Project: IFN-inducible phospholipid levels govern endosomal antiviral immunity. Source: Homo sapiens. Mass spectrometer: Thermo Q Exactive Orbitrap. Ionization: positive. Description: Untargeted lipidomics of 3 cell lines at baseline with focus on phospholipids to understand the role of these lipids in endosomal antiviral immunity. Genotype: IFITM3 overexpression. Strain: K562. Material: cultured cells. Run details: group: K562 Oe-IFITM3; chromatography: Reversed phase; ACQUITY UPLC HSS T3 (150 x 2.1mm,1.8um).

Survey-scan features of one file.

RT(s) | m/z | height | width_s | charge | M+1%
397 | 510.3561 | 2.9e4 | 4 | - | -
397 | 132.1342 | 2.2e4 | 11 | - | -
397 | 155.1490 | 2.1e4 | 11 | - | -
397 | 589.3277 | 1.6e4 | 6 | - | -
397 | 674.4836 | 1.3e4 | 5 | - | -
397 | 295.2268 | 6.2e3 | 9 | - | -
397 | 399.3082 | 3.0e4 | 12 | 1 | 27
397 | 377.3263 | 2.7e4 | 13 | - | -
397 | 689.4921 | 1.8e4 | 5 | - | -
397 | 433.3316 | 8.1e3 | 8 | - | -
397 | 432.3319 | 6.4e3 | 11 | - | -
397 | 189.1388 | 6.4e3 | 8 | - | -
399 | 628.9585 | 7.2e3 | 31 | - | -
399 | 223.1541 | 6.2e3 | 15 | - | -
399 | 134.1177 | 1.5e4 | 385 | - | -
399 | 541.4690 | 1.3e4 | 6 | - | -
399 | 343.2843 | 7.5e3 | 7 | - | -
399 | 225.1850 | 6.7e3 | 19 | - | -
401 | 218.1906 | 7.8e3 | 15 | - | -
401 | 204.9398 | 6.4e3 | 11 | - | -
401 | 667.4790 | 2.7e4 | 5 | 2 | 49
401 | 171.1380 | 1.5e4 | 639 | - | -
401 | 464.4312 | 1.4e4 | 12 | - | -
401 | 272.1856 | 8.8e3 | 31 | - | -
401 | 343.2956 | 7.7e3 | 29 | - | -
401 | 273.1673 | 6.9e3 | 7 | - | -
401 | 168.1133 | 6.6e3 | 12 | - | -
401 | 127.0870 | 6.2e3 | 16 | - | -
401 | 288.2534 | 5.8e3 | 5 | - | -
403 | 258.2793 | 8.8e4 | 74 | - | -
403 | 420.3320 | 4.1e4 | 60 | 1 | 21
403 | 461.3586 | 3.2e4 | 13 | 1 | 22
403 | 645.4656 | 2.7e4 | 5 | 2 | 77
403 | 650.4391 | 2.4e4 | 8 | - | -
403 | 156.1021 | 7.9e3 | 13 | - | -
403 | 257.2670 | 7.5e3 | 42 | - | -
403 | 216.0910 | 6.9e3 | 7 | - | -
403 | 285.2424 | 6.3e3 | 7 | - | -
403 | 365.1054 | 6.2e3 | 9 | - | -
404 | 504.3902 | 1.5e4 | 9 | - | -
